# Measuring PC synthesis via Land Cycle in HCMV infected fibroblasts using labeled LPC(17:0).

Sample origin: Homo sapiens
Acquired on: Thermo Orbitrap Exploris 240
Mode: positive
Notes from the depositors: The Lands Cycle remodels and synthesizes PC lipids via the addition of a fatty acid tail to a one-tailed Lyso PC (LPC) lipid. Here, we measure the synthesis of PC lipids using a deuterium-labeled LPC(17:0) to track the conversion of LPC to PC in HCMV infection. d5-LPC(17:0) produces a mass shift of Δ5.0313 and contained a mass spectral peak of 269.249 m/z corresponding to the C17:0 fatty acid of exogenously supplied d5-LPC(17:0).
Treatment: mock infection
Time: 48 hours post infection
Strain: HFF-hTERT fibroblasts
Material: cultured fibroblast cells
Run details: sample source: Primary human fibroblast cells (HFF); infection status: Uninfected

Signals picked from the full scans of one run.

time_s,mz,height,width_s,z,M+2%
713,574.3162,5.3e4,49,-,-
713,972.8009,5.1e4,11,-,-
714,673.5907,6.4e4,3,-,-
714,209.2012,6.0e4,32,-,-
714,871.7573,5.3e4,4,-,-
714,711.5473,1.5e5,4,1,-
714,746.6806,1.3e5,4,1,-
715,890.8169,5.8e5,6,1,-
715,921.7156,1.0e5,10,1,-
715,349.2948,5.1e4,11,-,-
715,904.8319,2.6e5,8,-,-
715,992.8633,8.7e4,6,-,-
716,927.7408,1.7e5,6,1,-
716,815.7091,1.2e5,9,1,-
716,964.8330,8.2e4,3,-,-
716,429.1454,7.2e4,37,-,-
717,922.7857,6.7e5,5,1,-
717,1006.8796,4.0e5,5,1,-
717,869.6992,2.3e5,6,1,22
717,886.7855,1.6e5,15,1,-
717,856.7356,8.3e4,6,-,-
717,810.7545,4.7e5,9,1,15
717,895.8512,2.3e5,6,1,-
717,758.6810,1.8e5,5,-,-
718,786.7125,2.1e5,5,1,-
718,430.2588,6.3e4,32,-,-
718,836.2383,5.8e4,13,-,-
719,697.5893,3.8e5,5,1,-
719,737.5636,1.2e5,5,1,-
719,777.7313,2.0e5,6,1,-
719,678.6186,7.4e4,5,1,-
719,1370.1751,6.4e4,3,-,-
720,736.6968,6.2e5,5,1,-
720,708.6656,4.3e5,4,-,-
720,687.5476,2.8e5,6,1,-
720,693.6344,2.2e5,6,-,-
720,949.8044,2.0e5,6,-,-
720,762.7121,1.8e5,6,1,-
720,743.6451,1.5e5,5,1,-
720,722.6812,1.5e5,6,1,-
720,1315.2040,1.2e5,3,1,-
720,759.6845,1.1e5,5,-,-
720,748.6970,1.0e5,5,-,-
720,947.7293,7.3e4,9,-,-
720,683.5736,6.6e4,9,-,-
720,1320.1591,2.2e5,4,1,53
720,891.7421,5.4e4,8,-,-
721,739.5616,9.3e4,5,-,-
721,1282.1438,7.8e4,3,1,-
721,953.7570,6.6e4,7,-,-
721,454.3970,6.2e4,28,-,-
721,1061.8516,5.5e4,4,-,-
722,709.6686,2.2e5,4,-,-
722,1529.3310,6.2e4,3,-,-
722,702.3999,5.2e4,8,-,-
722,930.8479,4.7e5,4,1,-
722,633.5581,3.2e5,5,1,-
722,841.7257,2.9e5,6,1,17
722,948.8011,2.8e5,6,-,-
722,895.7153,2.7e5,7,1,22
722,1032.8955,2.3e5,4,1,-
722,712.6966,1.6e5,4,1,-
722,994.8793,1.4e5,8,-,-
722,506.4203,1.0e5,10,-,-
722,878.8168,9.7e4,6,-,-
722,435.3216,9.0e4,13,-,-
722,602.4472,6.5e4,29,-,-
722,426.3427,6.4e4,15,-,-
722,768.7075,5.7e4,6,-,-
723,948.7328,6.7e4,6,-,-
724,504.3126,5.5e4,13,-,-
724,924.8013,6.2e5,7,1,23
724,929.7567,1.7e5,7,1,-
725,1008.8950,4.7e5,7,1,23
725,1646.4472,1.1e5,4,1,-
725,908.2583,5.3e4,20,-,-
726,1648.4462,2.3e5,4,1,69
726,995.8832,9.3e4,8,-,-
727,716.6339,4.0e5,4,1,-
727,758.6809,5.7e4,4,-,-
727,738.7124,7.1e5,4,1,15
727,942.8482,5.6e5,7,1,-
727,654.6184,4.8e5,4,1,13
727,800.7280,4.6e5,4,1,-
727,675.5509,1.2e5,8,1,-
727,521.4393,9.9e4,4,-,-
727,973.7445,8.8e4,6,-,-
727,786.7119,7.8e4,4,-,-
727,696.6655,7.4e4,4,-,-
727,399.3664,6.7e4,31,-,-
727,913.8045,6.5e4,14,-,-
728,826.7434,3.3e5,4,1,17
728,867.7414,3.0e5,6,1,-
728,921.7307,2.1e5,7,1,-
728,703.5843,6.5e4,10,-,-
728,936.8015,5.8e4,10,-,-
729,742.6499,3.5e5,5,1,23
729,747.6052,1.7e5,4,1,-
729,713.5634,1.0e5,4,-,-
731,894.8481,4.3e5,4,1,21
731,866.8175,2.0e5,5,1,25
731,829.7255,6.9e5,5,1,15
731,880.8329,1.1e5,4,1,-
731,974.8162,6.3e4,16,-,-
732,845.7000,8.1e4,6,-,-
732,1034.9108,9.5e4,8,1,-
733,972.8929,3.2e5,8,1,23
733,647.4579,5.2e4,4,-,-
734,697.5893,5.8e5,10,1,14
734,888.8013,4.1e5,9,-,-
734,893.7567,1.2e5,8,-,-
734,912.8011,8.1e4,15,-,-
734,772.2736,5.3e4,15,-,-
734,762.7126,1.9e5,5,1,-
734,734.6814,1.1e5,5,1,-
734,685.5897,1.1e5,6,1,-
735,748.6965,5.6e4,4,-,-
736,892.8326,6.6e5,5,1,-
736,906.8478,3.2e5,6,1,-
736,889.8046,2.9e5,7,-,-
736,764.7284,1.7e5,5,1,-
736,680.6340,1.6e5,4,1,-
736,1323.1778,1.5e5,3,-,-
736,1317.2190,1.1e5,3,1,-
736,1322.1736,9.5e4,4,-,-
736,923.7293,7.8e4,6,1,-
736,938.8170,7.4e4,9,1,-
736,431.2427,5.6e4,29,-,-
736,997.8982,5.3e4,16,-,-
736,871.7152,2.0e5,6,1,21
736,1480.3257,1.8e5,4,1,46
736,306.2768,6.3e4,16,-,-
736,551.5030,6.2e4,8,-,-
736,683.3189,5.8e4,55,-,-
737,684.6653,2.1e5,6,1,-
737,1037.8509,8.4e4,6,-,-
737,1267.2025,6.0e5,4,1,63
737,712.6967,3.2e5,4,1,18
737,1351.2968,2.8e5,4,1,58
737,1896.7402,2.4e5,4,1,-
737,663.5478,1.7e5,5,1,-
737,1250.1766,1.4e5,3,1,-
737,698.6812,1.2e5,4,1,-
737,761.5886,5.2e4,18,-,-
738,802.7435,3.4e5,5,1,21
738,723.6052,2.5e5,4,1,-
738,788.7278,1.1e5,4,-,-
738,760.6964,6.0e4,4,-,-
739,718.6498,5.6e5,5,1,18
739,1506.3419,1.3e5,4,1,-
739,371.3156,7.5e4,35,-,-
739,1298.1739,5.7e5,3,1,48
739,897.7306,2.7e5,7,-,-
739,577.5191,1.1e5,11,-,-
739,1720.4694,7.6e4,3,-,-
739,701.2533,6.6e4,8,-,-
739,503.1073,5.7e4,10,-,-
739,503.4135,5.3e4,16,-,-
739,902.7293,5.3e4,9,-,-
739,587.4555,5.2e4,8,-,-
740,1293.2184,3.6e5,4,1,58
740,1950.7767,7.2e4,3,-,-
741,429.0886,7.9e4,72,-,-
741,907.2602,7.1e4,32,-,-
741,696.6473,2.7e5,4,-,-
741,898.7347,2.1e5,7,-,-
741,682.6493,1.8e5,5,1,-
741,1721.4667,1.2e5,5,1,-
741,243.2107,1.2e5,4,-,-
741,482.4054,9.7e4,10,-,-
741,731.5477,8.8e4,5,-,-
741,809.5640,8.1e4,6,-,-
741,371.1014,8.0e4,15,-,-
741,955.7725,7.4e4,6,-,-
741,287.2733,7.4e4,5,-,-
741,646.4732,7.3e4,11,-,-
741,223.0636,6.8e4,21,-,-
741,259.2419,6.8e4,6,-,-
741,215.1795,6.2e4,3,-,-
741,349.2591,5.7e4,12,-,-
741,773.2745,5.6e4,13,-,-
742,1974.7869,5.3e5,3,1,-
742,689.5633,4.8e5,6,1,14
742,932.8634,4.6e5,6,1,-
742,724.6965,4.1e5,4,1,-
742,950.8168,3.7e5,4,1,-
742,1403.3279,3.4e5,4,1,69
742,1970.8355,3.4e5,4,1,-
742,741.5768,3.1e5,4,1,-
742,1532.3572,2.7e5,4,1,76
742,1019.9512,2.0e5,3,1,-
742,750.7121,1.4e5,4,-,-
742,949.7438,1.3e5,6,1,-
742,758.5672,1.2e5,7,1,-
742,735.5594,9.9e4,3,1,-
742,732.5523,9.9e4,10,-,-
742,803.5465,9.1e4,5,-,-
742,1362.2840,7.8e4,3,-,-
742,573.4917,6.7e4,15,-,-
742,233.2263,6.6e4,3,-,-
742,531.4617,6.6e4,21,-,-
742,724.6600,5.9e4,3,-,-
742,288.2896,5.6e4,13,-,-
742,1302.2083,2.2e5,3,1,60
742,914.8171,1.6e5,9,1,-
742,923.8813,1.5e5,11,-,-
742,1063.8663,1.4e5,5,1,-
742,1035.9149,1.1e5,6,-,-
742,257.2264,9.0e4,8,-,-
742,603.5345,8.7e4,9,-,-
742,447.3469,7.8e4,12,-,-
742,273.2576,7.6e4,5,-,-
742,907.8633,6.7e4,3,-,-
742,537.5351,6.5e4,26,-,-
742,660.3524,6.3e4,6,-,-
742,966.7348,6.0e4,6,-,-
742,228.2322,5.7e4,23,-,-
742,462.1465,5.6e4,19,-,-
743,926.8168,5.5e5,14,-,-
743,838.7856,5.1e5,5,1,14
743,1340.1641,1.5e5,4,1,57
743,651.6069,1.2e5,4,-,-
744,843.7410,1.0e5,6,-,-
744,743.5834,5.5e4,4,-,-
744,1308.2390,8.6e4,4,-,-
744,489.4152,6.6e4,11,-,-
744,1307.2342,5.3e4,3,-,-
744,665.4601,5.2e4,7,-,-
745,927.8201,4.3e5,14,-,-
745,706.6493,2.1e5,4,1,-
745,790.7432,1.0e5,4,1,-
745,910.7818,9.6e4,6,-,-
745,932.7762,8.6e4,13,-,-
745,1558.3712,8.4e4,4,-,-
745,550.2172,6.6e4,53,-,-
746,1312.1905,1.6e5,3,1,-
746,906.2594,9.1e4,23,-,-
746,976.8320,7.8e4,15,-,-
746,772.2739,7.4e4,13,-,-
746,538.1628,6.9e4,39,-,-
746,295.1903,6.5e4,8,-,-
746,741.7314,1.3e5,4,1,-
746,998.9102,1.3e5,5,1,-
746,975.7600,1.2e5,5,1,-
746,750.6241,9.4e4,4,-,-
746,299.0617,8.4e4,205,-,-
747,948.8921,6.6e5,11,-,-
747,929.8329,5.4e5,16,1,14
747,661.5895,5.4e5,5,1,10
747,959.8828,4.8e5,6,-,-
747,1010.9103,4.0e5,8,1,-
747,744.6654,3.2e5,4,1,-
747,923.7464,2.7e5,5,1,28
747,828.7590,2.6e5,4,1,22
747,866.8082,1.7e5,7,-,-
747,950.9025,1.7e5,5,-,-
747,931.7721,1.6e5,6,-,-
747,996.8957,1.3e5,3,-,-
747,916.8306,1.2e5,5,-,-
747,749.6209,1.2e5,5,-,-
747,656.6336,9.8e4,5,-,-
747,901.7253,7.0e4,33,-,-
747,1038.9338,5.6e4,6,-,-
748,869.7566,1.9e5,6,1,34
748,660.6141,5.6e4,30,-,-
748,904.7454,7.4e4,4,-,-
748,977.8368,6.4e4,5,-,-
748,802.7426,6.0e4,4,-,-
748,718.6495,5.2e4,4,-,-
749,949.8985,4.2e5,6,-,-
749,952.8325,2.7e5,7,1,-
749,1036.9264,1.9e5,5,1,-
749,736.6968,1.5e5,5,1,-
749,906.8490,9.2e4,5,-,-
749,1022.9108,6.7e4,4,1,-
749,1024.9236,6.4e4,4,-,-
749,447.1559,5.1e4,13,-,-
749,715.5790,1.3e5,4,1,-
749,721.6609,7.9e4,4,1,-
749,957.7876,7.7e4,6,1,-
749,1317.1156,6.1e4,8,-,-
750,764.7281,2.5e5,6,1,-
750,940.8323,1.1e5,6,1,-
750,383.3674,6.6e4,5,-,-
750,574.3160,6.0e4,9,-,-
750,969.7742,5.5e4,14,-,-
753,895.7734,1.4e5,7,-,-
753,1796.4845,9.4e4,4,1,63
753,908.2584,5.2e4,21,-,-
755,890.8172,4.7e5,9,1,-
755,770.6811,2.9e5,4,1,18
755,854.7747,2.0e5,4,1,-
755,775.6362,1.3e5,4,1,-
756,928.8327,6.1e5,11,-,-
756,1012.9264,4.3e5,9,1,28
756,687.6052,4.0e5,9,1,12
756,922.8793,3.8e5,4,1,20
756,766.7438,3.8e5,5,1,15
756,682.6498,2.8e5,4,1,-
756,975.9137,2.7e5,10,1,-
756,894.8484,1.7e5,4,1,-
756,968.7700,1.2e5,11,-,-
756,1052.8642,1.1e5,6,1,-
756,978.8478,1.1e5,11,-,-
756,857.7569,4.8e5,5,1,18
756,933.7880,1.7e5,10,1,28
756,908.8633,8.9e4,8,-,-
756,425.1741,7.9e4,180,-,-
756,703.5830,5.7e4,16,1,-
757,873.7323,7.2e4,4,1,-
758,979.8512,7.1e4,21,-,-
758,804.7593,7.6e5,5,1,19
758,917.8354,1.4e5,9,-,-
759,720.6656,7.3e5,5,1,13
759,725.6208,4.2e5,5,1,18
759,790.7439,1.3e5,4,1,-
759,762.7127,7.9e4,5,1,-
760,1000.9255,1.6e5,7,1,21
760,741.5950,5.9e4,6,1,-
760,916.8325,1.7e5,8,-,-
760,1319.1284,5.2e4,16,1,-
761,948.8953,7.2e5,6,1,30
761,920.8638,4.1e5,5,1,-
761,934.8794,3.0e5,6,-,-
761,899.7465,1.5e5,6,1,-
761,951.7604,5.3e4,6,1,-
763,954.8483,2.3e5,11,-,-
763,792.7585,7.5e4,6,-,-
764,959.8047,6.1e4,13,-,-
764,708.6657,5.2e4,4,1,-
765,746.6812,1.7e5,7,1,-
765,955.8512,1.7e5,11,-,-
765,1038.9420,1.5e5,11,1,-
765,751.6365,9.2e4,8,1,-
766,1869.5038,6.0e4,4,1,-
766,946.8793,4.0e5,6,1,-
766,1328.2204,2.7e5,3,1,59
766,830.7748,1.5e5,6,1,-
766,691.5788,1.2e5,4,1,-
766,1408.3635,9.5e4,3,-,-
766,951.9122,6.9e4,11,-,-
767,974.9107,5.8e5,6,1,-
767,670.6495,4.1e5,4,1,15
767,740.7277,1.9e5,4,1,-
767,866.8172,1.3e5,9,1,22
767,925.7619,1.1e5,6,1,-
767,712.6965,1.0e5,4,1,-
767,1324.2691,7.0e4,3,-,-
769,1354.2374,7.1e4,4,1,-
770,1000.9266,1.3e5,9,-,-
770,942.8486,1.2e5,9,1,-
770,930.8484,6.8e5,8,1,28
770,752.7280,7.0e4,6,-,-
771,766.7438,2.3e5,4,1,20
771,738.7124,1.5e5,6,1,-
771,717.5949,1.3e5,5,1,-
771,1380.2533,8.3e4,4,1,-
771,1014.9421,5.3e5,8,1,28
771,935.8035,2.0e5,8,1,29
771,920.9004,1.0e5,4,1,-
771,1001.9302,9.8e4,7,-,-
771,836.8063,9.2e4,4,1,-
771,818.7751,5.7e4,4,1,-
771,734.6812,5.2e4,4,-,-
772,976.9234,1.7e5,13,1,-
772,1064.9584,5.2e4,8,-,-
773,892.8330,1.7e5,11,1,-
774,772.6969,1.7e5,5,1,-
774,856.7903,1.4e5,5,1,-
774,777.6524,1.0e5,5,1,-
775,946.9159,6.8e4,6,1,-
776,862.8215,6.3e4,6,1,-
777,918.8487,1.4e5,9,1,-
777,1002.9415,9.0e4,8,1,-
777,1944.5244,5.1e4,3,1,-
777,806.7749,3.1e5,5,1,19
777,727.6365,2.4e5,6,1,19
778,722.6815,3.3e5,5,1,16
778,792.7596,6.3e4,6,-,-
780,887.7949,6.7e4,3,-,-
780,923.8834,5.8e4,6,-,-
781,961.8197,7.5e4,9,1,-
782,885.7882,2.4e5,6,1,-
782,964.9264,7.4e5,6,1,22
782,956.8639,3.6e5,11,1,-
782,1040.9579,1.8e5,9,1,-
782,950.9107,1.8e5,6,1,26
782,922.8795,9.8e4,6,-,-
782,1429.2394,7.3e4,9,1,89
783,1345.1462,1.1e5,19,1,94
783,1028.9568,5.2e4,6,1,-
783,710.6807,5.6e4,5,-,-
784,948.8947,1.0e5,8,1,-
784,794.7748,8.5e4,4,1,-
785,990.9419,6.8e5,6,1,25
785,715.6364,9.5e4,6,-,-
785,1066.9735,5.1e4,7,1,-
785,911.8037,2.6e5,6,1,18
786,748.6969,4.8e5,6,1,18
786,832.7907,4.5e5,5,1,20
